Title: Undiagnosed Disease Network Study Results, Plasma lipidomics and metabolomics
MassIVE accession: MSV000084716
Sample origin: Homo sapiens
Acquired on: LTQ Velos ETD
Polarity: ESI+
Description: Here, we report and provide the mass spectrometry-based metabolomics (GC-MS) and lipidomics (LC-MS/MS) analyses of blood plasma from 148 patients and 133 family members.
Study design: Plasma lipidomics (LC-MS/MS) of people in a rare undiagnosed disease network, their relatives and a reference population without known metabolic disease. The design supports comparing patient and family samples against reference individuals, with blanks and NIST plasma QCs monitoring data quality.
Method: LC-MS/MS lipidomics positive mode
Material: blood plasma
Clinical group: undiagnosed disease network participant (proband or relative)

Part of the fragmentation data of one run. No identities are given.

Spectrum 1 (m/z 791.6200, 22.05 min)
(184.0441 999)
(185.0191 321)
(186.0458 176)
(762.0931 32)

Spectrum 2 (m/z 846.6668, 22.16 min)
(106.8959 61)
(106.9707 67)
(109.1238 63)
(124.9994 63)
(184.0732 999)
(245.2005 55)
(266.7414 55)
(354.1676 67)
(362.0743 59)
(418.6679 72)
(482.0776 59)
(513.0518 61)
(678.3284 54)
(689.0950 61)
(787.5579 107)

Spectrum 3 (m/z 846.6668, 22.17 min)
(661.6169 416)
(781.7643 33)
(787.5497 428)
(788.6291 999)
(816.8450 34)

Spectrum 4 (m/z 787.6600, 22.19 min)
(184.0110 999)
(185.0281 238)
(186.0735 98)
(769.5915 174)

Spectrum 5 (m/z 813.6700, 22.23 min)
(184.0249 999)
(185.0329 278)
(186.0359 71)
(753.5256 31)
(794.6242 86)
(795.6219 237)

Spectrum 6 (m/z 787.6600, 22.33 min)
(184.0248 999)
(184.9938 238)
(186.0697 66)
(768.6519 51)
(769.6221 242)

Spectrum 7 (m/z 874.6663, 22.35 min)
(184.0339 999)
(590.4999 61)
(691.6220 45)
(814.0335 36)
(814.7540 106)
(815.6812 63)
(836.6917 63)
(856.7141 32)

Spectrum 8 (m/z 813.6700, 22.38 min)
(184.0533 999)
(185.0599 232)
(186.0869 60)
(753.5052 39)
(794.7769 36)
(795.7467 155)

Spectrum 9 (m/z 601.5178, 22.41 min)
(135.0546 58)
(149.0800 75)
(245.2266 125)
(247.2348 81)
(263.2303 297)
(265.2555 244)
(319.3540 362)
(321.3513 77)
(335.2490 70)
(337.2686 120)
(339.3301 322)
(433.3838 68)
(447.3743 58)
(489.3909 83)
(491.5304 61)
(503.4610 130)
(509.4339 348)
(517.4737 55)
(527.4686 807)
(545.4751 999)
(583.4917 301)
(601.5267 501)

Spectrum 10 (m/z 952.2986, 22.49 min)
(236.9999 190)
(681.0580 80)
(902.2400 138)
(903.1490 999)

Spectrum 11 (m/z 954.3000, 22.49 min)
(163.0602 40)
(207.0684 32)
(223.0637 51)
(237.0791 999)
(238.0797 242)
(239.0755 166)
(311.0974 51)

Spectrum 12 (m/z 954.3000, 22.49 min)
(236.9977 164)
(238.0111 50)
(683.0731 57)
(903.3436 36)
(904.5018 260)
(905.1487 999)

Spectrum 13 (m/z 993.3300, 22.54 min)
(221.1934 169)
(514.4451 135)
(573.5274 210)
(591.5433 139)
(708.1997 125)
(717.5786 118)
(809.7401 140)
(821.5741 192)
(822.3571 100)
(857.7078 155)
(908.6509 335)
(931.1844 110)
(932.4750 211)
(933.8851 556)
(934.6435 207)
(957.6046 212)
(964.5888 111)
(974.9563 391)
(975.9105 999)
(976.6973 652)
(984.6569 136)
(985.2762 106)

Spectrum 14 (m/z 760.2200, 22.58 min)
(149.0448 501)
(184.0732 999)
(221.0844 443)
(225.0430 208)
(281.0512 765)
(282.0516 300)
(283.0484 358)
(299.0617 553)
(300.0621 215)
(301.0590 262)
(341.0176 420)
(342.0180 208)
(343.0155 346)
(355.0699 355)
(356.0705 210)
(357.0675 307)
(359.0286 270)
(361.0258 218)
(415.0366 345)
(416.0373 219)
(417.0347 454)
(431.0868 270)

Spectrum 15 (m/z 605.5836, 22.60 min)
(299.2726 790)
(345.2927 39)
(346.3386 794)
(569.6090 68)
(570.5496 966)
(587.9359 128)
(588.5529 999)

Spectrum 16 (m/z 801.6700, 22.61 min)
(184.0421 999)
(185.0649 194)
(186.1190 63)
(782.6457 83)
(783.6970 180)
(801.6640 31)

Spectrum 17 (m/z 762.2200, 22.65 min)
(184.0166 359)
(281.1253 174)
(282.0690 140)
(283.0834 283)
(284.1238 62)
(285.0944 41)
(301.0793 42)
(342.0680 31)
(343.0668 44)
(357.0885 54)
(429.1095 37)
(430.1165 46)
(431.0947 116)
(432.0837 69)
(433.1148 94)
(504.0978 53)
(505.1021 253)
(506.1250 95)
(507.0944 263)
(638.6050 999)
(743.6899 38)
(744.8224 40)

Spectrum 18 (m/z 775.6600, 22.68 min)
(184.0019 999)
(184.9910 302)
(185.9990 83)
(651.5675 35)
(756.7067 34)
(757.6015 198)

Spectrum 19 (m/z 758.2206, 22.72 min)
(147.0654 205)
(149.0448 585)
(167.0555 69)
(184.0730 339)
(207.0322 96)
(221.0842 483)
(223.0630 40)
(225.0426 293)
(239.0948 133)
(266.9989 69)
(281.0509 999)
(285.0095 127)
(299.0614 684)
(326.9656 133)
(341.0174 712)
(344.9761 163)
(355.0696 429)
(359.0284 517)
(400.9848 48)
(415.0367 518)
(429.0881 148)
(475.0042 73)

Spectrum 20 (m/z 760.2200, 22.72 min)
(147.0656 64)
(149.0447 205)
(184.0731 999)
(221.0844 139)
(225.0429 74)
(281.0508 242)
(282.0512 86)
(283.0481 122)
(299.0613 173)
(300.0620 55)
(301.0591 66)
(341.0173 165)
(342.0187 71)
(343.0146 119)
(355.0684 65)
(357.0665 86)
(359.0288 90)
(360.0290 55)
(361.0255 79)
(415.0357 84)
(416.0366 62)
(417.0345 116)

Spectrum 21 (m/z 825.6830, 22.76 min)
(184.0257 999)
(765.6233 66)
(766.5781 267)
(807.6695 261)

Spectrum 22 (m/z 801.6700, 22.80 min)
(183.9858 999)
(184.9815 169)
(185.9999 40)
(782.5892 173)
(783.6222 100)

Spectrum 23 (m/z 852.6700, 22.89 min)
(183.9767 999)
(184.9446 221)
(185.9145 65)
(669.5914 38)
(792.4980 232)
(793.5146 457)
(809.4688 53)

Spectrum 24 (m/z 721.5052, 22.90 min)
(90.9001 201)
(149.1211 184)
(161.9183 191)
(179.1942 152)
(184.0725 999)
(256.0710 198)
(306.7507 237)
(321.7524 160)
(329.9571 182)
(513.8621 149)
(615.5980 182)

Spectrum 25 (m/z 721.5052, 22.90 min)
(183.9634 186)
(325.3637 112)
(533.2805 128)
(591.4154 148)
(595.3499 146)
(596.4368 138)
(597.5803 324)
(623.5223 119)
(643.6043 164)
(647.4172 190)
(658.5045 122)
(661.3127 848)
(665.2371 213)
(674.3593 152)
(685.6896 186)
(686.5608 124)
(687.6100 140)
(694.6804 278)
(702.5560 262)
(703.5309 999)
(704.5272 595)
(713.1741 187)

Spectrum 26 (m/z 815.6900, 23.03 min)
(184.0297 999)
(185.0517 238)
(186.1295 87)
(691.6743 32)
(796.5873 70)
(797.6586 397)
(798.6316 39)

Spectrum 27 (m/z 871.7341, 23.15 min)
(104.1063 120)
(124.9989 110)
(129.0252 61)
(184.0730 999)
(257.1822 59)
(268.1323 237)
(269.1323 64)
(272.7856 66)
(285.0535 60)
(383.2726 64)
(391.6783 65)
(518.5908 60)
(529.2366 59)
(604.2902 56)
(688.5329 202)
(814.3167 67)

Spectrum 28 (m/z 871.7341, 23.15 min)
(183.9792 50)
(268.0674 366)
(269.1368 158)
(598.2231 87)
(612.5651 78)
(633.3654 102)
(688.3447 996)
(689.3916 225)
(693.5775 59)
(741.5557 84)
(779.0505 118)
(786.5314 71)
(787.5201 391)
(809.4421 54)
(811.8071 358)
(812.5349 504)
(813.5061 999)
(825.5576 197)
(826.5565 150)
(835.6007 83)
(853.6700 217)
(854.7602 75)

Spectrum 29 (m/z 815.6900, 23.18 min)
(184.0304 999)
(184.9836 328)
(185.9953 91)
(797.5899 291)

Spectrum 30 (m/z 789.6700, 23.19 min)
(183.9772 999)
(184.9674 190)
(185.9716 43)
(770.5569 141)
(771.5665 102)

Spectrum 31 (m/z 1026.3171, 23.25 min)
(237.0199 163)
(311.0439 36)
(681.0740 41)
(755.0635 92)
(975.3232 38)
(976.6064 247)
(977.2219 999)

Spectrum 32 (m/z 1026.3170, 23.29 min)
(207.0679 42)
(223.0620 74)
(237.0791 999)
(238.0804 190)
(239.0750 194)

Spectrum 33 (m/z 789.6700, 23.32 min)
(184.0161 999)
(185.0163 227)
(186.0333 95)
(770.7631 35)
(771.6758 191)

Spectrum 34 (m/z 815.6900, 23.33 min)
(184.0184 999)
(185.0399 280)
(186.0392 89)
(797.7117 293)

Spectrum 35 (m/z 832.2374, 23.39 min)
(147.0655 95)
(149.0448 300)
(167.0553 37)
(184.0733 35)
(207.0323 61)
(221.0843 465)
(225.0428 178)
(239.0949 146)
(266.9988 126)
(281.0510 511)
(285.0095 202)
(299.0616 312)
(326.9651 65)
(341.0174 275)
(344.9763 78)
(355.0698 999)
(359.0284 176)
(400.9840 129)
(415.0366 236)
(429.0882 66)
(612.6081 62)
(630.6182 38)

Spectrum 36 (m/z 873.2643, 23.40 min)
(184.0237 46)
(268.1632 32)
(309.3093 92)
(582.9306 40)
(689.6368 75)
(690.7376 62)
(710.7070 38)
(795.5045 30)
(810.6098 31)
(812.8711 67)
(813.5520 999)
(814.5121 580)
(826.6146 84)
(827.3984 38)
(829.2187 44)
(835.6612 131)
(843.5953 308)
(854.5587 272)
(855.2029 50)
(855.8367 63)

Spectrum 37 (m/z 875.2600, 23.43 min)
(184.0664 38)
(531.7625 44)
(550.4033 35)
(639.5451 82)
(641.5182 51)
(691.9236 99)
(692.6384 311)
(786.6393 41)
(814.7877 93)
(815.5382 999)
(816.5472 576)
(817.2417 50)
(829.9291 34)
(835.6835 418)
(836.7139 378)
(838.9952 103)
(844.7157 198)
(845.6025 92)
(856.6475 41)
(857.6557 56)
(865.7864 48)
(870.6572 41)

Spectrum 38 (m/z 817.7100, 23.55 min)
(184.0330 999)
(185.0309 289)
(186.0401 85)
(799.7410 130)

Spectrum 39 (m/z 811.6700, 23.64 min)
(146.9817 118)
(184.0732 146)
(606.6187 33)
(627.5884 46)
(628.5999 640)
(751.5784 47)
(752.5917 999)
(811.6661 225)

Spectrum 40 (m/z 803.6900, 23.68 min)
(184.0222 999)
(184.9921 186)
(186.0061 34)
(784.7170 191)
(785.6589 96)

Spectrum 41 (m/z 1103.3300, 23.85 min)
(163.0601 40)
(207.0685 42)
(223.0638 69)
(237.0791 999)
(238.0799 363)
(239.0757 233)
(240.0731 32)
(281.0524 33)
(311.0980 57)

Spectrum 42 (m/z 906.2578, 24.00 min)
(147.0654 132)
(149.0447 453)
(184.0731 591)
(185.0765 72)
(207.0322 140)
(221.0842 725)
(225.0426 382)
(239.0949 204)
(266.9988 141)
(281.0508 534)
(285.0094 289)
(299.0614 349)
(326.9654 64)
(341.0173 861)
(344.9765 87)
(355.0696 999)
(359.0284 548)
(400.9842 204)
(415.0362 248)
(418.9951 56)
(429.0880 331)
(475.0026 62)

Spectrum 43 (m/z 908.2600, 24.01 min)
(147.0655 260)
(149.0447 754)
(221.0842 999)
(222.0846 221)
(225.0425 620)
(239.0946 336)
(281.0511 627)
(282.0515 231)
(285.0096 333)
(299.0613 469)
(341.0174 890)
(342.0176 385)
(343.0153 466)
(355.0695 991)
(356.0699 454)
(357.0671 545)
(359.0280 639)
(360.0287 291)
(361.0257 350)
(415.0359 207)
(429.0879 257)
(431.0868 225)

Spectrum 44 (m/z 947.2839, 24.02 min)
(283.1901 297)
(625.3479 283)
(699.5159 265)
(725.5272 208)
(810.7875 418)
(854.5862 226)
(861.6180 577)
(862.7716 335)
(866.0060 257)
(872.8965 355)
(883.6904 461)
(887.6463 545)
(888.4660 384)
(889.7645 422)
(897.6781 259)
(901.6579 315)
(904.9566 425)
(911.1746 883)
(911.8159 504)
(917.6651 284)
(928.7791 999)
(929.7375 956)

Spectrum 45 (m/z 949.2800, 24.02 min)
(267.9406 154)
(309.1010 131)
(341.0524 265)
(385.2984 190)
(433.0882 208)
(707.4400 134)
(709.6034 156)
(798.7122 216)
(861.7276 154)
(863.0325 169)
(863.7332 427)
(864.7700 215)
(889.6960 415)
(891.1817 173)
(902.0974 215)
(910.5744 148)
(913.8679 288)
(920.6262 301)
(930.6273 352)
(931.7149 999)
(932.6705 255)
(940.6807 145)

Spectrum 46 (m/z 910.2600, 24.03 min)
(149.0448 840)
(221.0843 895)
(222.0849 442)
(223.0808 452)
(225.0424 548)
(239.0947 289)
(281.0511 568)
(282.0515 381)
(283.0482 421)
(299.0612 398)
(301.0607 308)
(341.0178 639)
(342.0171 537)
(343.0153 892)
(344.0158 350)
(355.0699 714)
(356.0706 631)
(357.0673 999)
(358.0665 420)
(359.0293 438)
(360.0274 324)
(361.0254 622)

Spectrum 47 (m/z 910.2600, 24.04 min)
(268.9347 79)
(280.9255 138)
(283.0001 99)
(340.9234 157)
(341.9124 167)
(342.9321 299)
(344.0181 113)
(354.9997 297)
(355.9767 321)
(356.9726 464)
(358.1028 167)
(359.0150 141)
(429.0067 485)
(430.0176 442)
(430.9866 999)
(432.0119 442)
(433.0375 363)
(507.0591 59)
(824.8514 96)
(825.6169 366)
(891.7285 64)
(892.9912 128)

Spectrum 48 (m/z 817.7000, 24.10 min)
(184.0288 999)
(185.0176 318)
(186.0262 97)
(671.6989 40)
(693.7079 105)
(757.6619 38)
(798.6443 36)
(799.7218 322)

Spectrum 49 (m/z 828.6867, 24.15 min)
(184.0370 999)
(184.9141 34)
(576.3961 47)
(632.6995 41)
(768.9787 91)
(769.6680 95)
(798.8359 428)
(799.6313 158)
(810.7583 152)
(811.6615 30)
(828.6744 190)

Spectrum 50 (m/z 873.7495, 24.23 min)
(97.8544 49)
(104.1067 98)
(166.1079 49)
(184.0732 999)
(185.0771 114)
(186.2017 46)
(223.7958 44)
(254.8177 45)
(268.1307 93)
(317.1849 51)
(366.0272 59)
(391.3736 55)
(403.0888 53)
(493.3497 50)
(556.3391 134)
(654.6096 70)
(695.4533 54)
(754.2122 51)
(827.0112 56)
(868.8278 48)

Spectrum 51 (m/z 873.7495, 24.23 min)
(184.0507 106)
(268.1847 176)
(599.6246 188)
(615.3477 130)
(635.2657 404)
(673.8917 84)
(690.5472 336)
(715.5815 101)
(789.6483 328)
(812.6641 139)
(813.6302 230)
(814.5270 234)
(815.6782 352)
(819.7689 89)
(827.5498 116)
(830.4108 100)
(837.6043 446)
(838.5803 227)
(839.7822 122)
(854.7111 117)
(855.7120 999)
(856.6677 279)

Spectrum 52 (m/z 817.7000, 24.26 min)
(183.9874 999)
(184.9760 270)
(186.0764 86)
(799.6276 282)

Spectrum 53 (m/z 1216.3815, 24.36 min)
(373.2579 177)
(527.1954 203)
(615.6157 167)
(700.7632 158)
(811.4808 183)
(837.4519 524)
(838.8998 262)
(839.7131 215)
(847.2843 214)
(963.8871 167)
(1027.9598 278)
(1045.0299 210)
(1129.3812 184)
(1132.9224 216)
(1157.1393 527)
(1172.7426 442)
(1176.7821 271)
(1177.8899 204)
(1185.0582 239)
(1187.5996 168)
(1198.7671 958)
(1199.7103 999)

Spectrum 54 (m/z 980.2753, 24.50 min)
(147.0654 225)
(149.0447 691)
(167.0558 82)
(207.0321 211)
(221.0842 888)
(225.0427 554)
(239.0950 210)
(266.9990 152)
(281.0509 999)
(285.0094 269)
(295.1036 48)
(299.0614 687)
(324.9855 45)
(326.9656 131)
(341.0174 947)
(344.9766 161)
(355.0696 797)
(359.0283 611)
(400.9846 194)
(415.0363 474)
(429.0877 272)
(475.0025 66)

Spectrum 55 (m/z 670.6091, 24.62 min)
(652.5698 23)
(653.4641 5)
(670.6141 999)

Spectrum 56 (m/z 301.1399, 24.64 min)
(123.1007 355)
(137.1614 63)
(147.1075 81)
(149.1948 215)
(153.1749 99)
(171.9448 97)
(184.1354 103)
(191.1821 123)
(203.1096 68)
(205.9505 67)
(215.2245 57)
(226.8475 276)
(241.2695 213)
(243.1606 317)
(245.1255 815)
(259.2600 82)
(264.7818 326)
(269.0945 51)
(283.2437 999)
(283.9964 84)

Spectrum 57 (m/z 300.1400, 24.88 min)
(106.8876 191)
(113.0341 66)
(116.1479 89)
(128.0659 218)
(148.1659 52)
(150.1814 57)
(187.2089 93)
(210.8667 191)
(222.1191 186)
(226.1090 209)
(227.1010 68)
(240.1869 263)
(245.1908 526)
(254.1241 304)
(255.1089 207)
(256.0753 378)
(263.7871 165)
(265.1298 152)
(270.1928 152)
(278.9362 223)
(282.0981 999)
(283.0134 487)

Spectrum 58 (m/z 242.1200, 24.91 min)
(140.1355 50)
(142.0380 43)
(169.1550 155)
(178.0657 42)
(181.9928 937)
(182.9521 142)
(185.1131 61)
(196.1757 91)
(197.2107 43)
(199.0638 47)
(200.0300 132)
(206.1453 160)
(214.2154 74)
(223.1057 34)
(224.0891 999)
(225.1452 280)

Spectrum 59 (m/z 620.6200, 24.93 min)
(250.2164 105)
(251.2466 97)
(252.2411 37)
(264.2422 466)
(265.2630 567)
(266.2609 169)
(282.2706 58)
(283.2708 70)
(354.3878 46)
(355.3671 61)
(589.6382 118)
(590.6033 142)
(601.0280 94)
(601.6532 701)
(602.5897 999)
(620.6210 278)

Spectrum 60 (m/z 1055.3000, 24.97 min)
(265.0380 51)
(267.0204 154)
(267.9740 42)
(269.0384 45)
(281.0491 376)
(282.1386 153)
(285.1058 59)
(295.0583 50)
(299.0403 63)
(325.1064 65)
(341.0434 198)
(342.1045 132)
(355.0757 999)
(356.1038 474)
(415.1095 76)
(416.0591 47)
(429.0745 458)
(430.0715 274)
(503.0471 304)
(504.0534 308)
(577.0594 53)
(1038.2676 102)

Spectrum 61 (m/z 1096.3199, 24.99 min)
(431.2352 224)
(786.4813 574)
(788.7099 331)
(814.4503 189)
(839.4734 187)
(867.6379 173)
(909.8027 210)
(942.5668 185)
(950.0593 412)
(966.9774 191)
(978.8624 255)
(995.8075 441)
(1007.8957 313)
(1009.0824 299)
(1011.4152 263)
(1036.0520 484)
(1037.1588 797)
(1037.7894 535)
(1075.8490 390)
(1076.7274 352)
(1077.7643 999)
(1078.7690 742)

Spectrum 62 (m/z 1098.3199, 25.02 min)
(376.4410 293)
(828.9517 218)
(870.8140 284)
(938.7217 234)
(954.0731 295)
(961.8938 251)
(966.8044 381)
(968.9286 291)
(978.9888 232)
(990.5919 283)
(1013.7650 210)
(1038.2415 776)
(1039.0188 638)
(1052.0363 287)
(1054.7175 276)
(1060.8741 311)
(1062.0648 224)
(1074.7301 266)
(1075.9720 262)
(1077.8419 311)
(1079.8888 999)
(1080.9218 939)

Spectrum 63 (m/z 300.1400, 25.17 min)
(122.8842 162)
(135.9468 484)
(168.0066 322)
(179.0427 304)
(180.1917 175)
(194.2226 187)
(202.0216 136)
(208.1966 130)
(209.0771 204)
(212.2679 110)
(213.1348 100)
(213.7600 81)
(216.2355 224)
(226.0326 115)
(240.0532 339)
(240.9552 177)
(245.1671 391)
(255.2144 226)
(258.1445 95)
(264.2922 159)
(282.2220 999)
(283.1127 924)
